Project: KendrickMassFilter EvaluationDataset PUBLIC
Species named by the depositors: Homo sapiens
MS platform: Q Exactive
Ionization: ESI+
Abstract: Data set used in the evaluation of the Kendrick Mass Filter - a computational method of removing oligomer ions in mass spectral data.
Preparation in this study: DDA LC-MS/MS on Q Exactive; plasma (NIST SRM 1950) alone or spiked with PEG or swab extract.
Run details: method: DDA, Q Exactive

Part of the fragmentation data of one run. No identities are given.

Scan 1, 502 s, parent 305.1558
peak_mz: [90.9767, 91.0538, 170.0306, 241.0889, 291.0223, 305.1568]
i: [44, 3, 21, 2, 3, 100]

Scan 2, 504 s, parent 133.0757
peak_mz: [62.9295, 64.9275, 79.9973, 86.0966, 88.0043, 89.0020, 90.0007, 90.9766, 97.0095, 98.0073, 99.0060, 100.0139, 101.0112, 106.9349, 107.0124, 110.0594, 112.0180, 115.9641, 117.9596, 118.9673, 119.9572, 121.9662, 123.9644, 133.0760]
i: [1, 7, 1, 6, 11, 100, 18, 2, 8, 72, 14, 4, 7, 1, 7, 1, 2, 2, 31, 5, 6, 1, 7, 31]

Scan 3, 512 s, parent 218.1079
peak_mz: [80.9480, 82.9451, 90.9768, 133.8892, 149.0278, 157.1633, 177.1139, 218.1091]
i: [20, 100, 33, 4, 4, 4, 7, 69]

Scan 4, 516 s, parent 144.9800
peak_mz: [62.9295, 103.9556, 121.9661, 122.9698, 144.9822]
i: [17, 11, 100, 1, 6]

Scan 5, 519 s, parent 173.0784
peak_mz: [63.9211, 65.0442, 65.8839, 73.0468, 107.8436, 111.0550, 113.0186, 113.0346, 130.0611, 131.0650, 132.0555, 133.0628, 161.0840, 173.0790]
i: [2, 2, 2, 2, 3, 3, 3, 3, 100, 4, 3, 3, 3, 97]

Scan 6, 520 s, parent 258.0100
peak_mz: [87.9771, 104.0083, 105.0036, 147.0139, 148.0092, 190.0206, 231.9376]
i: [100, 60, 7, 18, 4, 24, 4]

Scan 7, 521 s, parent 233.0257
peak_mz: [87.9771, 94.8873, 104.0083, 105.0036, 132.0457, 147.0141, 150.0659, 159.0475]
i: [56, 5, 100, 22, 5, 23, 22, 5]

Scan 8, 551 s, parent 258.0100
peak_mz: [80.9484, 83.0657, 83.9360, 87.9771, 89.0533, 90.9770, 104.0084, 105.0036, 147.0155, 148.0100, 190.0201]
i: [4, 4, 4, 100, 4, 5, 74, 5, 16, 6, 19]

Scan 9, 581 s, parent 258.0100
peak_mz: [87.9771, 104.0084, 105.0036, 147.0141, 148.0093, 190.0196, 243.9111]
i: [100, 80, 6, 20, 6, 21, 3]

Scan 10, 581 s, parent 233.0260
peak_mz: [87.9770, 91.9397, 104.0085, 105.0036, 147.0140, 148.0076, 150.0667, 177.8936, 222.9290]
i: [65, 6, 100, 33, 22, 7, 10, 6, 5]

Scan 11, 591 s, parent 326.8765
peak_mz: [56.0463, 66.0022, 72.0174, 87.9772, 89.0602, 90.9767, 105.0038, 158.9648, 187.8493, 252.1462, 266.9115]
i: [6, 6, 5, 14, 7, 100, 28, 13, 6, 6, 7]

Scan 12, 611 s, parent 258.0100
peak_mz: [87.9771, 104.0083, 105.0037, 147.0143, 148.0101, 186.0739, 190.0203, 228.2475]
i: [100, 88, 19, 14, 4, 3, 16, 3]

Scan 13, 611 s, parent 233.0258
peak_mz: [67.0213, 87.9772, 104.0084, 105.0034, 134.1383, 147.0143, 150.0662, 156.9978, 167.9520, 189.8082]
i: [4, 49, 100, 32, 5, 26, 6, 4, 5, 4]

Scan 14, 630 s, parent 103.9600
peak_mz: [55.0185, 55.0512, 59.0609, 60.0448, 61.0401, 62.9295, 64.0162, 64.0190]
i: [3, 2, 5, 100, 66, 31, 15, 4]

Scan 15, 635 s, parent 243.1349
peak_mz: [50.0406, 51.9164, 57.0705, 83.0591, 90.9767, 107.9669, 161.0822, 169.8945, 202.1090, 220.1195]
i: [5, 5, 7, 5, 32, 100, 33, 8, 13, 30]

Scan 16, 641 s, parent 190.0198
peak_mz: [62.9821, 67.0294, 80.0497, 87.9771, 104.0083, 105.0036, 107.0603, 108.9042, 125.0709, 148.0095, 148.0873, 149.0821, 149.9311]
i: [14, 2, 1, 51, 13, 100, 1, 2, 1, 3, 1, 10, 1]

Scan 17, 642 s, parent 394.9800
peak_mz: [64.9779, 71.0277, 87.9770, 90.9767, 91.9282, 105.0036, 148.0093, 155.9644, 158.9642, 165.8405, 172.9911, 178.9254, 179.1575, 190.9692, 191.0151, 240.9787, 277.1743, 358.0051]
i: [5, 3, 97, 47, 5, 100, 84, 7, 26, 4, 15, 4, 4, 4, 83, 7, 4, 4]

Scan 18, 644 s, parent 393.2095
peak_mz: [64.9777, 80.9480, 82.9451, 87.9773, 90.9766, 91.9260, 107.9669, 138.9066, 140.9594, 149.0231, 158.9643, 198.8622, 198.9178, 206.8939, 208.8920, 208.9469, 216.9225, 357.4409, 393.2097]
i: [2, 100, 16, 1, 21, 2, 2, 3, 6, 2, 2, 3, 6, 9, 2, 2, 6, 2, 91]

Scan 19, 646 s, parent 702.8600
peak_mz: [80.9481, 89.0597, 90.9767, 158.9642, 216.9221, 226.9517, 227.9550, 294.9385, 362.9266, 430.9136]
i: [1, 2, 48, 55, 1, 100, 2, 5, 14, 3]

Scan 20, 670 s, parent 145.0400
peak_mz: [56.9652, 62.9295, 72.9374, 78.9973, 84.9598, 85.9630, 97.0076, 102.9703, 103.9556, 104.0085, 104.0454, 116.9719, 118.9676, 120.9808, 121.9662, 122.0193, 123.0228, 138.9911]
i: [3, 5, 1, 2, 66, 2, 8, 17, 3, 2, 1, 2, 2, 9, 28, 100, 2, 1]

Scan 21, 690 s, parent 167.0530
peak_mz: [84.9598, 95.0491, 102.9703, 105.9631, 110.0600, 116.9664, 120.9809, 121.9665, 122.0599, 123.0441, 124.0872, 125.9860, 126.9719, 138.0552, 139.9825, 140.9512, 142.9670, 143.9662, 143.9969, 144.9826, 151.0266, 167.0535]
i: [100, 4, 23, 1, 5, 4, 13, 2, 2, 2, 4, 2, 2, 3, 3, 2, 10, 3, 6, 2, 2, 14]

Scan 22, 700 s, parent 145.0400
peak_mz: [56.9653, 62.9295, 78.9970, 84.9598, 85.0396, 85.9632, 97.0077, 102.9704, 104.0084, 104.0454, 118.9677, 120.9809, 121.9662, 122.0193, 123.0227, 138.9916]
i: [3, 2, 1, 74, 1, 2, 8, 19, 2, 2, 2, 11, 11, 100, 1, 1]

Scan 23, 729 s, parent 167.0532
peak_mz: [56.9654, 84.9598, 85.9630, 95.0492, 102.9703, 110.0601, 116.9662, 120.9809, 122.0601, 123.0440, 124.0871, 125.9865, 138.0551, 138.9916, 139.9826, 142.9670, 143.9668, 143.9970, 144.9825, 151.0269, 167.0535]
i: [2, 100, 1, 3, 28, 3, 3, 15, 2, 2, 4, 2, 2, 2, 3, 4, 1, 7, 1, 2, 12]

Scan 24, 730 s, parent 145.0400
peak_mz: [56.9653, 62.9295, 78.9973, 84.9598, 85.9633, 97.0077, 102.9703, 104.0087, 104.0455, 120.9810, 121.9662, 122.0193, 123.0227, 135.0078]
i: [3, 2, 2, 63, 2, 9, 17, 2, 2, 10, 9, 100, 2, 1]
